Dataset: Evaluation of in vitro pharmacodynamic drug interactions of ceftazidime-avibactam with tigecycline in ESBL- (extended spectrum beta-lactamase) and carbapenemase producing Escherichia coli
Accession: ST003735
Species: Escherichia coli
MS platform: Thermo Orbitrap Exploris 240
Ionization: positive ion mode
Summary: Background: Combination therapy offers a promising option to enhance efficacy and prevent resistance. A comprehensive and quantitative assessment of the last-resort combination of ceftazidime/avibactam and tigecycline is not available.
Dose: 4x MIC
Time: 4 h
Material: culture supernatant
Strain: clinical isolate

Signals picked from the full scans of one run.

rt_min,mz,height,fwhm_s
17.87,836.957,5.4e4,16
17.87,895.333,5.3e4,8
17.87,894.664,3.8e4,19
17.87,594.600,2.8e4,12
17.88,166.053,3.5e4,10
17.90,676.008,4.6e4,12
17.90,271.201,3.1e4,44
17.92,748.560,5.2e4,16
17.92,132.105,4.3e4,6
17.92,719.790,3.8e4,14
17.92,122.063,3.1e4,58
17.92,646.485,2.9e4,6
17.93,705.029,5.4e4,18
17.93,704.778,4.9e4,7
17.93,894.998,4.4e4,21
17.93,806.100,3.2e4,20
17.93,527.849,2.8e4,52
17.95,690.267,6.5e4,12
17.95,675.506,4.0e4,19
17.96,132.065,8.8e5,9
17.96,74.096,2.7e5,13
17.96,690.016,5.7e4,9
17.96,748.058,5.1e4,13
17.96,734.300,4.0e4,28
17.98,762.820,6.4e4,18
17.98,719.037,4.7e4,16
17.98,89.060,2.8e4,51
17.99,733.548,5.8e4,8
18.01,675.757,7.0e4,18
18.01,102.091,2.8e4,9
18.02,76.039,2.2e5,56
18.02,116.053,5.1e4,36
18.02,134.071,3.2e4,39
18.04,106.050,2.2e5,18
18.04,748.309,7.3e4,9
18.04,806.601,4.9e4,16
18.04,690.518,4.6e4,10
18.04,777.079,4.1e4,24
18.04,253.154,3.2e4,17
18.05,733.799,5.5e4,13
18.07,120.065,1.4e6,20
18.07,74.096,2.4e5,6
18.07,314.207,2.8e4,19
18.08,132.065,9.1e5,7
18.08,121.065,7.0e4,33
18.08,762.569,4.7e4,25
18.08,122.071,3.7e4,6
18.08,763.321,3.4e4,23
18.08,371.315,3.3e4,6
18.10,104.071,8.2e5,7
18.10,122.078,8.1e4,14
18.10,719.288,7.0e4,19
18.10,777.330,5.4e4,16
18.12,228.417,5.6e4,37
18.12,279.093,5.3e4,18
18.12,748.811,4.4e4,23
18.13,791.840,5.1e4,15
18.15,76.039,2.2e5,6
18.15,777.581,6.4e4,12
18.15,778.082,3.0e4,18
18.18,84.081,2.3e5,38
18.18,791.590,3.4e4,18
18.19,106.050,1.9e5,5
18.19,835.623,3.7e4,7
18.19,807.104,2.9e4,7
18.21,116.073,9.9e4,15
18.24,132.065,9.4e5,9
18.24,74.096,2.4e5,29
18.24,148.077,7.8e4,45
18.25,181.097,9.2e4,9
18.27,106.050,2.2e5,13
18.27,110.060,2.9e4,18
18.29,806.351,4.6e4,10
18.32,122.071,2.9e4,9
18.33,90.055,1.4e6,33
18.33,821.112,3.9e4,10
18.33,792.342,3.2e4,10
18.35,820.861,3.7e4,29
18.35,835.372,3.3e4,13
18.38,100.076,5.2e5,6
18.39,122.100,3.2e4,6
18.39,225.160,3.2e4,78
18.42,228.419,3.0e4,8
18.42,122.071,3.0e4,25
18.42,777.581,2.8e4,5
18.44,132.065,9.8e5,12
18.44,130.050,4.0e5,121
18.44,157.133,3.2e4,69
18.49,98.060,1.4e5,394
18.49,100.050,2.9e4,21
18.50,122.078,7.2e4,12
18.50,152.118,3.1e4,47
18.50,186.124,2.9e4,31
18.52,132.065,1.0e6,7
18.52,84.044,1.2e5,43
18.53,131.118,5.2e5,159
18.53,106.050,2.1e5,4
18.58,299.233,4.3e4,32
18.61,173.201,2.8e4,60
18.64,121.065,6.3e4,25
18.66,117.074,7.6e5,5
18.67,106.050,2.5e5,8
18.69,76.039,3.1e5,31
18.69,81.045,3.2e4,15
18.70,103.058,2.9e4,69
18.73,104.107,3.1e4,8
18.75,117.074,7.4e5,9
18.75,135.027,2.8e4,101
18.78,84.044,1.6e5,20
18.78,134.071,3.2e4,6
18.78,122.085,2.8e4,20
18.81,132.065,1.2e6,15
18.81,130.050,5.2e5,15
18.81,106.050,2.2e5,11
18.81,121.065,6.2e4,4
18.83,817.610,2.9e4,8
18.84,228.417,5.6e4,16
18.86,90.055,1.3e6,5
18.87,132.065,1.2e6,6
18.87,74.060,5.4e5,7
18.87,116.072,3.0e5,5
18.87,116.074,9.5e4,8
18.87,147.076,3.5e4,10
18.87,134.071,2.9e4,5
18.90,117.074,6.2e5,4
18.90,122.063,2.9e4,26
18.92,180.102,3.5e4,12
18.92,221.095,2.8e4,26
18.96,130.050,6.3e5,10
18.96,60.044,3.9e5,33
18.96,122.071,3.0e4,30
18.98,74.060,5.4e5,6
18.98,100.076,4.3e5,6
18.99,84.081,2.3e5,21
18.99,160.060,3.1e4,31
18.99,236.139,2.8e4,27
19.01,94.065,4.3e4,42
19.03,90.055,1.3e6,14
19.03,106.050,2.2e5,7
19.03,229.100,3.2e4,64
19.04,132.065,1.2e6,8
19.06,74.060,5.4e5,8
19.06,148.077,6.3e4,16
19.06,388.254,3.7e4,6
19.06,81.045,3.1e4,51
19.07,100.076,4.5e5,4
19.07,285.144,2.9e4,17
19.13,110.060,3.0e4,21
19.13,527.848,2.8e4,11
19.15,132.065,1.3e6,5
19.15,100.076,4.4e5,14
19.15,84.081,2.4e5,19
19.15,117.077,3.3e4,9
19.18,583.596,3.1e4,18
19.18,171.138,2.8e4,7
19.19,181.097,1.1e5,61
19.19,148.077,6.4e4,6
19.19,145.105,2.9e4,50
19.22,74.096,2.4e5,6
19.22,122.071,3.5e4,16
19.24,131.118,5.4e5,11
19.27,292.137,3.0e4,23
19.29,116.054,4.7e4,10
19.29,116.089,2.9e4,15
19.30,170.096,2.8e4,9
19.33,100.076,4.7e5,34
19.33,148.077,6.7e4,21
19.33,263.142,3.3e4,68
19.35,132.065,1.4e6,13
19.35,122.083,1.6e5,7
19.36,130.050,6.8e5,7
19.36,116.072,2.6e5,4
19.36,122.085,4.4e4,8
19.38,74.096,2.4e5,15
19.38,196.116,2.9e4,43
19.39,90.055,1.4e6,12
19.39,106.050,2.4e5,19
19.41,132.065,1.4e6,4
19.42,181.097,9.6e4,6
19.42,103.058,3.4e4,11
19.44,212.111,2.9e4,36
19.46,104.070,8.5e5,28
19.46,188.070,3.5e4,19
19.52,740.555,3.0e4,10
19.55,132.065,1.4e6,7
19.55,117.074,7.0e5,7
19.56,131.118,5.5e5,35
19.56,125.107,2.9e4,31
19.58,60.044,5.5e5,13
19.60,121.065,6.2e4,56
19.61,106.050,2.5e5,7
19.63,130.050,6.9e5,7
19.64,701.525,3.1e4,19
19.66,84.044,2.0e5,40
19.66,141.066,3.8e4,64
19.66,197.165,2.8e4,30
19.67,130.050,7.4e5,5
19.67,84.081,2.3e5,25
19.70,527.849,2.9e4,19
19.72,84.044,1.6e5,5
19.72,122.078,7.6e4,8
19.73,104.071,7.4e5,9
19.75,106.050,2.3e5,5
19.78,60.044,6.1e5,17
19.78,132.105,4.2e4,15
19.80,84.044,1.7e5,6
19.80,116.068,1.2e5,12
19.81,106.050,2.2e5,4
19.83,587.548,3.1e4,78
19.84,117.074,6.2e5,8
19.87,130.050,7.9e5,13
19.89,132.098,3.9e4,4
19.95,130.050,7.4e5,4
19.95,60.044,5.9e5,6
